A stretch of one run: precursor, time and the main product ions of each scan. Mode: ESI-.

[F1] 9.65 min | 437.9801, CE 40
strong (>30%): 269.2392 268.2363 267.2328
medium (5-30%): 270.2421 78.9578
weak (<5%): 218.7698 110.9840 187.0251

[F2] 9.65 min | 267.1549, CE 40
strong (>30%): 267.2332
weak (<5%): 267.1652 267.3191 267.3038

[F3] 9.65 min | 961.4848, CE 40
strong (>30%): 267.2328 435.2514
medium (5-30%): 893.4952 503.2375 78.9579
weak (<5%): 268.2361 185.0208 110.9842 167.0104 436.2560

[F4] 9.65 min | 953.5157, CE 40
strong (>30%): 267.2327 495.2725
medium (5-30%): 152.9946 78.9577 953.5057 435.2519 496.2771
weak (<5%): 268.2368 495.3571 227.0325

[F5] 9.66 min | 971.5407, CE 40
strong (>30%): 267.2327 152.9947 78.9578 435.2510
medium (5-30%): 971.5406 253.2175 227.2007 520.2676 546.2831 96.9684
weak (<5%): 220.9012 268.2360 220.9229 435.3163

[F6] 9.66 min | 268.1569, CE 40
strong (>30%): 67.0575

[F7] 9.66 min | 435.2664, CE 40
strong (>30%): 267.2334
weak (<5%): 185.0211 78.9578 110.9839

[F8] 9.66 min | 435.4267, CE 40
strong (>30%): 267.2335
weak (<5%): 268.2364 78.9578 185.0211 110.9840

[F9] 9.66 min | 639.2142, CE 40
strong (>30%): 267.2329 435.2517
medium (5-30%): 503.2379 112.9843 218.9783 115.9194
weak (<5%): 268.2367 78.9579 167.0096 110.9837 435.3161 185.0220

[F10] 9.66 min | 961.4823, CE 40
strong (>30%): 267.2328 435.2514
medium (5-30%): 893.4949 503.2397 78.9579 268.2363
weak (<5%): 110.9841 185.0214

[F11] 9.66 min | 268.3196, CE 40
strong (>30%): 67.0576

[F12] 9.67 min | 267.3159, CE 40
strong (>30%): 66.8067

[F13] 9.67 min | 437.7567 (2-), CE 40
strong (>30%): 269.2391 267.2328 268.2362
medium (5-30%): 270.2418
weak (<5%): 110.9839 78.9577 185.0214

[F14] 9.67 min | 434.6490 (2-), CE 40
strong (>30%): 267.2330
weak (<5%): 185.0212

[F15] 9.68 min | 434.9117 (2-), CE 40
strong (>30%): 267.2332
weak (<5%): 185.0211 110.9840

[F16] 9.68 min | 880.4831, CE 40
strong (>30%): 152.9948 78.9577 267.2328 268.2356 435.2528 253.2176 436.2550
medium (5-30%): 422.2403 421.2367 218.7600 254.2194 880.4903 218.7867 517.3699 326.0600

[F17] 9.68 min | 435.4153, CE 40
strong (>30%): 267.2335
weak (<5%): 268.2362 78.9578 185.0214 110.9840

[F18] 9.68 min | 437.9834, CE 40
strong (>30%): 269.2392 268.2363 267.2328
medium (5-30%): 270.2423
weak (<5%): 78.9577 218.7679 110.9840 185.0206

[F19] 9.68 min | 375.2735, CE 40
strong (>30%): 218.7512
medium (5-30%): 102.9556 314.9870

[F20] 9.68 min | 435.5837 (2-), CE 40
strong (>30%): 267.2335
weak (<5%): 268.2362 185.0211

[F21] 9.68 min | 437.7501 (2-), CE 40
strong (>30%): 269.2393 267.2329 268.2363
medium (5-30%): 270.2416
weak (<5%): 78.9577 110.9839 185.0210

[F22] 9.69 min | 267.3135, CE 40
strong (>30%): 267.2334
weak (<5%): 267.1654 267.3192 267.3044

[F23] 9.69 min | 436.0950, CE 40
strong (>30%): 267.2336
medium (5-30%): 268.2362
weak (<5%): 78.9578 185.0211 110.9840

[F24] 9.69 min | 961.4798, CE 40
strong (>30%): 267.2328 435.2513
medium (5-30%): 503.2375 893.4949
weak (<5%): 78.9578 110.9839 268.2364 185.0213

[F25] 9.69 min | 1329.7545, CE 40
strong (>30%): 267.2328 893.4927
medium (5-30%): 435.2511
weak (<5%): 286.9563 185.0211 268.2370 218.7550 110.9840 894.5112

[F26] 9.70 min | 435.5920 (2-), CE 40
strong (>30%): 267.2335
medium (5-30%): 268.2362
weak (<5%): 185.0211 110.9840

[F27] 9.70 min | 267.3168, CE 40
strong (>30%): 267.2333
weak (<5%): 267.1625 267.2861 267.3006

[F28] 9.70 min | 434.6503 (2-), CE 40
strong (>30%): 267.2331
weak (<5%): 185.0211

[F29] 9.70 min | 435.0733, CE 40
strong (>30%): 267.2334
weak (<5%): 185.0211

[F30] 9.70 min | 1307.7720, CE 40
strong (>30%): 267.2326 435.2506
medium (5-30%): 224.8466 128.9223 176.9191 181.9313

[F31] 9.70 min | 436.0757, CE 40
strong (>30%): 267.2338
medium (5-30%): 268.2363
weak (<5%): 78.9578 110.9840 185.0212

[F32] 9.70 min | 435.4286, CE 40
strong (>30%): 267.2333
weak (<5%): 268.2356 78.9578 185.0213 110.9840

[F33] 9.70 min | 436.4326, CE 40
strong (>30%): 268.2365
medium (5-30%): 267.2328
weak (<5%): 269.2391 110.9839 78.9577 185.0212

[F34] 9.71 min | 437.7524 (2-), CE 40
strong (>30%): 269.2392 267.2329 268.2363
medium (5-30%): 270.2419
weak (<5%): 78.9578 110.9839 185.0215

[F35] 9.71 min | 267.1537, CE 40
strong (>30%): 66.8067

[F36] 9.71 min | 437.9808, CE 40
strong (>30%): 269.2392 268.2363 267.2328
medium (5-30%): 270.2420 78.9578
weak (<5%): 218.7453 110.9838 185.0215

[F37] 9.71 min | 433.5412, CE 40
strong (>30%): 267.2329
weak (<5%): 78.9578 185.0215 110.9841

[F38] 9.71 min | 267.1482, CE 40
strong (>30%): 267.2338
weak (<5%): 267.3024 267.1462 267.2865

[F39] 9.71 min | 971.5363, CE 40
strong (>30%): 267.2326 152.9947 78.9578 435.2510
medium (5-30%): 971.5402 253.2167 227.2010 520.2673 546.2836
weak (<5%): 96.9686 220.9213 185.0205 220.9430 435.3153 110.9841 267.1980

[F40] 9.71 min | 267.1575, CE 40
strong (>30%): 267.2339
weak (<5%): 267.1631 267.2867 267.3257

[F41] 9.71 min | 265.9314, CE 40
strong (>30%): 96.9589 249.2222
medium (5-30%): 220.9383 213.7597 224.8445 136.0152 158.8276 195.1135 92.1031 59.0228

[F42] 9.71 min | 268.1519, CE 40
strong (>30%): 67.0575 67.0621

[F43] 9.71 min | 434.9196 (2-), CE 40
strong (>30%): 267.2332
weak (<5%): 185.0210 110.9839 78.9578

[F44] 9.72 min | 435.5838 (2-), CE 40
strong (>30%): 267.2335
medium (5-30%): 268.2362
weak (<5%): 185.0212 110.9840

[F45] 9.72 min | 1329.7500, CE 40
strong (>30%): 267.2327 893.4946
medium (5-30%): 435.2516
weak (<5%): 185.0209 268.2367 894.4962 286.9573 220.9324 220.9119 110.9840

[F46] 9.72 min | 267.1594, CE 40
strong (>30%): 267.2333
weak (<5%): 267.3022 267.1448 267.2872

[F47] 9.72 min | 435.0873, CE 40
strong (>30%): 267.2332
weak (<5%): 185.0213 78.9577

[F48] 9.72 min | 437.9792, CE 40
strong (>30%): 269.2394 267.2330 268.2365
medium (5-30%): 270.2422
weak (<5%): 78.9578 110.9841 185.0212

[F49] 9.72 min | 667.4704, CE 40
strong (>30%): 115.9194 130.9429
medium (5-30%): 100.9324 224.8528
weak (<5%): 116.9272 99.9246 214.1567 212.7906 60.8987 85.9527

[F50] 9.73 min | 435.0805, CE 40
strong (>30%): 267.2334
weak (<5%): 78.9578 185.0209 110.9840

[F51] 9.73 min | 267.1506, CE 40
strong (>30%): 66.8066

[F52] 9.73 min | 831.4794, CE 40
strong (>30%): 267.2325 227.2006 435.2505 395.2204
medium (5-30%): 78.9578 224.8482 224.8683 394.1944 348.7489 90.9599 400.4609 101.9635 121.8940

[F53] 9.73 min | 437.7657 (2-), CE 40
strong (>30%): 269.2391 267.2328 268.2362
medium (5-30%): 270.2420
weak (<5%): 78.9577 110.9840

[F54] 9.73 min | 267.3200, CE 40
strong (>30%): 66.8067

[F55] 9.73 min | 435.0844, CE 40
strong (>30%): 267.2333
weak (<5%): 185.0212 78.9577 110.9840

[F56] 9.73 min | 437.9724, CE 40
strong (>30%): 269.2391 268.2362 267.2328
medium (5-30%): 270.2419 78.9578
weak (<5%): 110.9841 218.7494 185.0216

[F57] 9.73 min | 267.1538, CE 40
strong (>30%): 66.8067

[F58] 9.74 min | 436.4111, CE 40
strong (>30%): 268.2365
medium (5-30%): 267.2328
weak (<5%): 78.9577 110.9840 185.0211

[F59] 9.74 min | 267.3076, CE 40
strong (>30%): 267.2339
weak (<5%): 267.2593 267.1636 267.3245 267.1802 267.2871

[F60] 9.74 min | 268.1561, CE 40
strong (>30%): 67.0575

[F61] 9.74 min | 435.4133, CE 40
strong (>30%): 267.2334
medium (5-30%): 268.2361
weak (<5%): 78.9578 185.0212 110.9840

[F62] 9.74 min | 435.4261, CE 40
strong (>30%): 267.2334
weak (<5%): 268.2362 78.9578 185.0213 110.9840

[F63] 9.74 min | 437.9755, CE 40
strong (>30%): 269.2392 267.2328 268.2362
medium (5-30%): 270.2418
weak (<5%): 78.9576 110.9840 185.0215 187.0260

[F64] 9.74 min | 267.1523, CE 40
strong (>30%): 66.8066

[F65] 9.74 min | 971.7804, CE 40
strong (>30%): 267.2327 435.2510 152.9947 78.9578
medium (5-30%): 253.2169 227.2012 546.2817 520.2643 268.2366
weak (<5%): 185.0207 96.9681 436.2548

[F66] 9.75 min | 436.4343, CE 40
strong (>30%): 268.2365
medium (5-30%): 267.2329
weak (<5%): 269.2390 78.9578 110.9840 185.0211 268.2621

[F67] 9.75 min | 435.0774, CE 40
strong (>30%): 267.2333
weak (<5%): 185.0214 78.9578 110.9839

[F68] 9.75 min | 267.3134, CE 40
strong (>30%): 220.9136

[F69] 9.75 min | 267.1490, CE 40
strong (>30%): 66.8066

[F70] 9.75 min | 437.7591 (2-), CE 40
strong (>30%): 269.2392 267.2329 268.2363
medium (5-30%): 270.2422
weak (<5%): 78.9578 110.9838 185.0215

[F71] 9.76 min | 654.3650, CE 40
strong (>30%): 295.2637 654.3621
medium (5-30%): 492.3084 152.9950 78.9577 196.0377 121.9999 220.9054 220.9272 268.0584
weak (<5%): 214.0499 220.8851 104.9350 544.1404 170.0300 66.0141

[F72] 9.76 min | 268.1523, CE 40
strong (>30%): 67.0575 268.1492

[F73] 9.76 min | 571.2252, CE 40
strong (>30%): 267.2328 435.2510
medium (5-30%): 503.2378 78.9578
weak (<5%): 167.0102 268.2359 185.0210 110.9837 112.9844

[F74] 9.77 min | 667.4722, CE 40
strong (>30%): 115.9194 130.9429
medium (5-30%): 100.9324
weak (<5%): 436.9926 124.9596 91.9049

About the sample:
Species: Edwardsiella tarda
Instrument: Agilent 6470A
Medium: M9 minimal medium
Treatment: control (no arginine)
Time: 5 h
Strain: ATCC 15947
Material: Bacterial cells
Run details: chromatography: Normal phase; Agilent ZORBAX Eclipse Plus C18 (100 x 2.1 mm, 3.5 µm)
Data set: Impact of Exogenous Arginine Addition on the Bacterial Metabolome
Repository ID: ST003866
